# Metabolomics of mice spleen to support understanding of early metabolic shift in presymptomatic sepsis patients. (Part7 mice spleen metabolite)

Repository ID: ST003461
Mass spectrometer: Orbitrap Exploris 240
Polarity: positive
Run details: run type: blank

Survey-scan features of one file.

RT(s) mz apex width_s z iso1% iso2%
602 121.101 8.9e4 26 - - -
602 313.178 7.5e4 14 - - -
602 135.117 7.4e4 10 - - -
602 225.185 6.8e4 9 - - -
602 760.464 6.4e4 4 - - -
603 549.416 2.1e5 17 - - -
603 367.251 1.7e5 4 - - -
603 400.342 1.4e5 5 - - -
603 358.241 1.3e5 7 - - -
603 359.243 1.0e5 16 - - -
603 206.089 9.1e4 49 - - -
603 325.235 8.2e4 4 - - -
603 103.050 7.2e4 13 - - -
603 287.149 7.2e4 4 - - -
603 348.275 9.0e4 3 - - -
603 619.528 8.6e4 26 - - -
603 759.574 7.2e4 4 - - -
604 353.230 3.4e5 9 - - -
604 294.240 2.8e5 5 - - -
604 398.233 1.2e5 3 - - -
604 477.301 8.6e4 8 - - -
604 327.078 8.2e4 40 - - -
604 285.298 6.9e4 14 - - -
605 549.918 1.3e5 20 - - -
605 246.178 8.6e4 20 - - -
605 526.431 8.5e4 5 - - -
605 467.875 8.4e4 18 - - -
605 172.170 7.2e4 17 - - -
605 579.361 6.7e4 6 - - -
605 543.842 9.6e4 13 - - -
605 213.185 9.3e4 8 - - -
605 253.143 6.1e4 5 - - -
606 123.055 7.3e4 7 - - -
607 85.101 7.0e4 7 - - -
607 109.065 7.0e4 8 - - -
607 89.085 6.4e4 10 - - -
607 309.240 1.2e5 26 - - -
607 206.988 6.6e4 5 - - -
607 88.022 6.4e4 11 - - -
608 631.393 9.3e4 15 - - -
